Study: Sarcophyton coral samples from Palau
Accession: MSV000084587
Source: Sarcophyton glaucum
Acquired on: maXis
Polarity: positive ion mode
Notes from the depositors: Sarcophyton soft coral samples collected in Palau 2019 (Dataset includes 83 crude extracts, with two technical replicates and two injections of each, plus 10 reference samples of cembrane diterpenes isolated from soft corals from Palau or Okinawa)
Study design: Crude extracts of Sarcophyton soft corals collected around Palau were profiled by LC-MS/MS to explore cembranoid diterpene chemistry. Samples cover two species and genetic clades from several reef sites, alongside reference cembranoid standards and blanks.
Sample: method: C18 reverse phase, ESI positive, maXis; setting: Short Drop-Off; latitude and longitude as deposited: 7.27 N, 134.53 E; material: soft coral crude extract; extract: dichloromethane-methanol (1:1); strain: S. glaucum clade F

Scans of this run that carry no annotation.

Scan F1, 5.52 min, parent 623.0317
623.0323 45
558.0151 12
541.0067 5
540.0038 41
477.9850 14
475.9893 9
457.9790 2
455.9821 7
415.9658 5
413.9698 6
393.9641 8
351.9507 3
331.9441 3
326.2063 6
325.2025 100
323.1868 3

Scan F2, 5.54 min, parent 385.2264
385.2265 100
383.2106 46
359.1788 3
341.1695 3
327.2175 2
326.2063 5
325.2019 21
324.1906 4
323.1867 24
175.0892 2
171.0926 2
161.1097 3
159.0930 3
149.0714 2
147.0913 3
145.0762 2
143.0591 2
135.0900 3
133.0742 4
131.0582 2
121.0722 2
119.0569 4
107.0550 3
105.0394 3
95.0531 2
93.0381 2
91.0205 2
84.9261 3

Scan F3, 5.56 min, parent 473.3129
377.1910 2
359.1799 6
341.1688 4
332.2025 4
331.7012 17
331.1995 32
324.1917 2
323.1970 12
322.6957 52
322.1938 100
313.6902 2
313.1883 4

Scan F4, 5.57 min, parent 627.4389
331.1996 4
327.2129 4
326.2057 26
325.2026 100
322.6955 5
322.1938 11

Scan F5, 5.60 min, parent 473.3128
377.1910 3
359.1802 7
341.1692 5
332.2032 5
331.7014 20
331.1995 39
324.1914 2
323.6993 2
323.1978 12
322.6959 50
322.1940 100
313.6904 2
313.1884 4
198.0893 3
189.0822 3

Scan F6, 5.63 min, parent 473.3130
470.2870 3
377.1918 3
359.1801 7
341.1691 3
332.2030 4
331.7018 19
331.1991 35
323.6977 2
323.1975 12
322.6959 47
322.1940 100
313.1870 4
301.1862 2
189.0831 2

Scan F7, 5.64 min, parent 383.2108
383.2099 100
381.1955 5
359.1798 4
341.1937 5
340.1853 4
326.2054 7
325.2018 39
324.1895 3
323.1854 22
321.1717 3
185.1110 3
179.1208 3
175.0904 3
171.0940 3
159.0923 4
157.0768 4
145.0748 4
143.0595 4
137.0335 3
135.0895 4
133.0742 4
131.0581 5
123.0513 3
121.0718 5
119.0565 6
105.0389 4
95.0533 3
93.0381 3

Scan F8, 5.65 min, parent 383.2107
383.2113 100
381.1935 5
341.1971 7
341.1705 5
340.1845 7
339.1819 12
326.2097 5
325.2022 33
324.1915 6
323.1873 28
225.1450 3
171.0953 3
169.0761 3
163.0878 5
159.0940 7
157.0796 3
145.0757 7
137.0690 3
137.0323 3
135.0890 4
133.0740 9
131.0588 4
123.0899 4
123.0542 3
121.0741 5
109.0712 4
107.0551 5
93.0363 5

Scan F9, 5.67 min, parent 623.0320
623.0316 40
558.0153 10
541.0056 4
540.0031 32
477.9844 12
475.9893 7
457.9782 2
455.9810 5
415.9657 4
413.9702 4
393.9628 6
351.9510 3
331.9432 3
326.2060 6
325.2025 100
323.1865 8

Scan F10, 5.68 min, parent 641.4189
343.2135 10
342.2018 5
341.1975 21
340.1854 22
339.1822 100
331.1995 2
326.2060 13
325.2024 86
323.1881 4
322.6963 3
322.1936 7

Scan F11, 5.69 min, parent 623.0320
623.0320 34
558.0157 9
541.0064 3
540.0034 29
477.9843 10
475.9892 6
455.9821 6
415.9661 4
413.9700 4
393.9632 6
351.9490 2
331.9420 3
326.2055 5
325.2024 100
323.1867 8

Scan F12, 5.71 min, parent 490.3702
490.3698 100
341.1695 1
133.0764 3
132.0745 20
105.0794 4
104.0761 57

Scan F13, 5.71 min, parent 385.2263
385.2262 100
383.2099 54
377.1989 4
359.1799 12
341.1679 10
327.2188 10
326.2051 8
325.2029 31
324.1927 6
323.1863 19
202.1039 4
185.1086 3
169.0773 3
161.1082 4
159.0923 4
157.0758 4
155.0610 4
149.0704 5
147.0908 5
145.0754 8
133.0736 4
123.0508 3
119.0564 9
107.0544 9
105.0386 11
95.0523 5
93.0369 5
84.9261 5

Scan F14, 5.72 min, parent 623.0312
623.0315 96
558.0145 26
541.0070 9
540.0035 80
478.9824 4
477.9849 30
475.9899 17
457.9773 5
455.9822 16
415.9648 9
413.9704 10
393.9630 17
373.9569 4
353.9436 4
351.9499 6
333.9370 4
331.9424 8
326.2065 7
325.2025 100
323.1869 19
289.9309 5

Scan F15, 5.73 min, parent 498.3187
498.3184 100
483.2931 3
440.2957 7
439.2988 27
438.2950 93
436.3262 2
435.3222 17
434.3174 61
423.2723 4
418.3234 5
376.3056 2
375.2969 11
374.2944 44
363.2770 4
358.3007 4
334.2738 2
322.1946 2
277.1988 5
236.1443 2
166.0611 4
152.0434 8

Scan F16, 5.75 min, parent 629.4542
329.2328 5
328.2211 7
327.2174 42
326.2055 22
325.2022 100
323.1916 3
322.1945 2

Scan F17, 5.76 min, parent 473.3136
377.1915 3
360.1830 2
359.1803 9
341.1683 6
332.2027 4
331.7015 15
331.1995 31
324.1921 2
323.6994 2
323.1977 13
322.6958 52
322.1940 100
313.6898 2
313.1882 4
198.0889 2
189.0826 3

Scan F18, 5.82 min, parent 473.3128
377.1917 3
360.1835 3
359.1801 11
341.1689 8
332.2027 4
331.7013 18
331.1995 35
324.1915 2
323.6985 2
323.1974 12
322.6957 51
322.1939 100
313.6896 2
313.1880 5
198.0885 3
189.0821 3
180.0762 2

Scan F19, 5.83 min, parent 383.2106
383.2106 100
325.1991 4
324.1905 10
323.1866 66
159.0921 3
147.0910 2
145.0765 2
133.0741 2
131.0586 2
119.0560 2
105.0391 2
93.0378 1

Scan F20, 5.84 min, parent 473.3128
377.1928 4
360.1840 4
359.1799 15
341.1686 8
332.2039 5
331.7014 21
331.1995 39
324.1929 2
323.7010 5
323.1992 16
322.6955 48
322.1939 100
314.6971 5
314.1957 13
313.6905 2
313.1878 5
198.0889 4
189.0825 5
180.0764 3

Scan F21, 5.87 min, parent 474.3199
377.1906 3
360.1819 3
359.1801 12
341.1677 8
332.7058 3
332.2040 9
331.7011 17
331.1992 40
324.2010 3
323.7018 10
323.2009 26
322.6958 51
322.1935 100
314.6993 2
314.1948 5
313.6912 2
313.1889 4
198.0892 4
189.0828 6
180.0765 3

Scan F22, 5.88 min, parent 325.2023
325.2022 100
323.1949 5
322.6957 2
291.1117 2
273.0997 2
198.0850 2
190.0916 4
189.0811 3
183.0943 2
180.0775 3
161.1073 2
159.0947 3
157.0749 2
155.0481 2
155.0125 3
145.0774 2
144.0396 3
135.0907 4
133.0733 4
131.0569 2
121.0724 3
119.0564 4
107.0546 4
105.0402 6
95.0539 3
93.0381 3
91.0206 3
81.0359 2

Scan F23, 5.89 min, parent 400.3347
400.3354 75
342.2654 3
341.2576 19
341.1973 3
257.2365 3
239.2189 8
144.0770 13
109.0697 2
95.0526 3
85.9965 3
84.9944 100

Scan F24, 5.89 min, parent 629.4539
345.2299 2
328.2217 17
327.2184 100
326.2060 11
325.2026 53
323.1942 3

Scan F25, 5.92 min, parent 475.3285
416.2168 11
414.2001 15
377.1912 10
361.1945 28
360.1823 12
359.1801 49
343.1832 48
341.1679 23
332.7080 16
332.2068 31
331.7017 17
331.2001 49
324.7100 10
324.2087 26
323.7031 45
323.2013 93
322.6951 45
322.1936 100
314.6970 11
314.1965 25
198.0884 33
190.0894 29
189.0829 31
181.0846 31
180.0770 12
172.0776 9
121.0730 10
95.0530 16

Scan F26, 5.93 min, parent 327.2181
327.2177 86
325.2024 100
282.3043 3
269.2121 3
227.1593 4
213.1456 4
199.1275 2
185.1158 3
171.0912 2
161.1112 3
159.0925 3
157.0726 2
147.0924 4
145.0767 4
143.0606 2
135.0887 2
133.0728 5
131.0575 2
121.0710 3
107.0552 4
105.0376 3
95.0537 3
93.0382 2

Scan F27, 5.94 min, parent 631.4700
329.2305 5
328.2217 18
327.2180 88
326.2058 25
325.2023 100
324.1908 7
323.1878 9

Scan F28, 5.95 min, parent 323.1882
323.1877 100
198.0878 15
197.0279 8
189.0814 19
183.0113 9
181.0813 9
180.0765 17
175.0911 8
161.1063 9
159.0939 12
157.0751 13
153.0491 8
147.0905 13
145.0730 11
143.0568 14
137.0005 9
135.0904 8
133.0740 13
129.0118 9
121.0740 12
119.0561 25
112.9620 8
107.0558 14
105.0384 22
95.0530 20
93.0388 14
91.0223 13
81.0349 12

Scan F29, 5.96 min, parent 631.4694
361.1958 4
345.2307 2
343.1845 8
329.2275 3
328.2214 21
327.2178 100
326.2057 22
325.2024 91
324.1936 3
323.1909 2
315.2029 4
314.6967 2
314.1959 2
306.1977 2

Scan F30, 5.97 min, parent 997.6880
696.4491 2
695.4485 11
694.4451 48
693.4418 100
692.4298 3
691.4269 7
426.2181 4
425.2147 15
409.2098 3
408.2066 17
407.2032 77
406.1905 4
405.1872 14
391.1983 2
390.1953 15
389.1916 64
388.1786 6
387.1764 27
372.1840 10
371.1805 46
343.1839 3
269.2107 3

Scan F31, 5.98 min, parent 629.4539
328.2211 3
327.2173 20
326.2057 22
325.2023 100
323.1899 3

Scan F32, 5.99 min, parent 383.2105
383.2104 100
326.2047 2
325.1997 7
324.1890 17
323.1860 90
199.1267 2
159.0922 3
157.0780 2
147.0902 2
145.0755 3
133.0733 3
119.0563 4
107.0543 2
105.0397 2
93.0362 2

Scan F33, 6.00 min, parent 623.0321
623.0318 100
559.0175 4
558.0150 26
541.0078 7
540.0030 82
477.9845 30
475.9874 16
457.9786 5
455.9816 15
415.9652 10
413.9694 9
393.9629 14
351.9510 5
331.9440 7
326.2062 4
325.2027 57
323.1889 7
289.9307 5

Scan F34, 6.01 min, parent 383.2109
383.2105 96
325.1998 7
324.1900 17
323.1867 100
171.0945 2
159.0927 3
147.0909 3
145.0746 3
135.0910 3
133.0736 4
131.0579 2
119.0560 4
107.0551 3
105.0385 4
95.0537 2
93.0377 3

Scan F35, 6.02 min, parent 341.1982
341.1978 94
339.1836 9
323.1867 23
264.2537 6
175.0926 2
173.1076 2
159.0936 2
157.0743 3
147.0930 3
145.0586 12
144.0546 100
143.0537 2
135.0902 2
133.0726 5
121.0726 5
119.0568 3
117.0412 3
107.0538 4
105.0390 4
91.0223 3
81.0349 3

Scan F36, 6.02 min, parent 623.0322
623.0314 100
558.0148 28
541.0060 9
540.0038 85
477.9847 31
475.9904 19
457.9778 5
455.9835 13
415.9653 13
413.9689 13
393.9620 16
353.9466 4
351.9502 6
331.9414 9
325.2026 44
323.1868 6
290.9139 4
289.9302 5

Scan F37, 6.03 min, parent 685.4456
387.1756 3
386.2314 4
385.2243 14
384.2143 23
383.2103 100
341.1949 2
327.2167 4
326.2047 3
325.2018 20
324.1897 3
323.1870 18

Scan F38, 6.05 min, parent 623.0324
623.0329 100
558.0148 25
541.0073 8
540.0035 79
477.9861 27
475.9887 17
455.9828 15
415.9662 10
413.9704 11
393.9636 18
373.9544 4
351.9488 5
331.9442 7
325.2029 20
323.1875 8
289.9282 4

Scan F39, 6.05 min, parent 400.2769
383.2160 3
343.1840 3
342.2059 2
341.1973 8
323.1875 3
173.1100 2
168.0785 6
159.0930 2
152.0536 14
151.0502 100
145.0752 3
143.0589 3
137.0321 2
135.0513 3
133.0751 3
131.0579 3
128.9949 3
121.0714 2
119.0204 8
117.0430 3
115.9321 4
107.0550 8
105.0367 2
93.0362 2
91.0210 6

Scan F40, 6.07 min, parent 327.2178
327.2177 100
325.2022 39
269.2114 4
213.1460 2
185.1113 2
181.0799 1
175.1247 1
173.1089 2
171.0947 3
164.0817 2
161.1088 1
159.0905 2
157.0777 2
147.0908 2
145.0735 3
144.0572 1
143.0591 1
135.0901 2
133.0724 3
131.0609 2
121.0729 3
119.0561 3
109.0709 2
107.0551 2
105.0397 3
95.0536 3
93.0367 3
81.0349 2

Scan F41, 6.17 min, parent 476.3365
473.2836 7
416.2171 10
379.2063 5
362.1978 5
361.1943 21
359.1803 7
344.1872 11
343.1845 42
324.7118 12
324.2094 30
323.7028 4
323.2006 7
293.1294 5
275.1171 4
224.1062 5
223.0979 7
215.1005 7
206.0947 4
190.0901 24
182.0866 4
181.0843 100
172.0781 31
160.9873 4
142.9756 10
124.9629 9
123.0885 4
107.0552 5
95.0530 8

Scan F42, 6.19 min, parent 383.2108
383.2101 100
327.2192 4
325.1998 5
324.1901 10
323.1862 58
199.1292 2
189.1077 2
185.1108 2
177.1026 2
175.0894 2
173.1097 2
171.0934 2
161.1089 6
161.0722 2
159.0926 7
157.0770 4
147.0905 4
145.0749 5
143.0597 2
135.0902 4
133.0736 8
131.0580 4
121.0726 5
119.0567 5
107.0542 3
105.0384 8
95.0518 2
93.0377 3

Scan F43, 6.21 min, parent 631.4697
329.2245 3
328.2218 22
327.2179 100
326.2057 6
325.2024 29

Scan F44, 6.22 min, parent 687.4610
387.1770 2
385.2241 13
384.2138 25
383.2107 100
328.2213 3
327.2185 14
325.2026 7
324.1906 4
323.1867 14

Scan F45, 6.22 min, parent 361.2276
301.2015 30
197.1123 19
187.1269 20
185.1111 29
173.1108 27
171.0933 41
163.0881 18
161.1087 60
161.0715 19
159.0928 60
157.0771 39
149.0703 23
147.0901 31
145.0748 56
143.0602 34
135.0902 57
133.0739 100
131.0577 42
123.0518 28
121.0721 49
119.0564 73
109.0703 22
107.0553 47
105.0386 80
95.0538 37
93.0369 47
91.0217 28
81.0364 18

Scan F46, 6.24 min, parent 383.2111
383.2123 100
381.1918 6
342.2029 4
341.1973 3
327.2171 8
326.2098 5
325.2010 24
324.1904 10
323.1870 93
199.1262 5
189.1043 3
187.1248 3
185.1100 3
173.1090 4
173.0726 3
163.9566 3
161.1096 9
159.0888 5
157.0758 3
145.0769 4
133.0736 7
131.0569 6
129.0428 3
119.0566 9
107.0549 7
105.0381 7
95.0506 5
93.0365 6

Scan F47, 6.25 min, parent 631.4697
329.2255 3
328.2219 21
327.2180 100
326.2058 11
325.2022 52

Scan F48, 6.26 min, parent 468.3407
466.3246 8
448.3151 6
425.2950 6
392.2826 4
327.3141 7
313.3181 5
312.3135 26
296.3097 3
295.3068 23
294.3027 100
172.9984 4
154.9855 9
141.9995 5
98.9531 11
75.0085 3

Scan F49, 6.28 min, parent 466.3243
466.3246 9
448.3123 6
392.2842 6
313.3174 6
312.3141 24
296.3095 2
295.3059 25
294.3024 100
154.9857 6
98.9521 2
84.0468 2

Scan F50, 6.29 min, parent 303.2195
191.1218 16
175.1249 12
173.1094 20
171.0933 13
163.0882 12
161.1086 28
159.0929 32
157.0767 20
149.1068 14
149.0708 15
147.0910 24
145.0754 37
143.0586 15
135.0898 33
133.0740 41
131.0584 21
123.0514 15
121.0727 45
119.0563 55
109.0710 25
107.0548 53
106.0427 11
105.0389 100
95.0534 26
93.0373 31
91.0213 14
81.0356 15
79.0189 13

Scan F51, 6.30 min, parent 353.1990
353.1985 100
341.1744 13
337.2033 8
325.1779 7
282.1682 7
199.1291 11
191.0124 6
190.0888 7
183.0921 8
182.0685 7
175.1277 8
175.0872 7
171.0974 7
161.1084 10
159.0926 14
145.0750 17
143.0582 8
135.0884 9
133.0739 16
131.0601 10
123.0513 9
121.0733 18
119.0560 12
109.0702 9
107.0553 23
105.0399 8
93.0384 15
91.0220 10
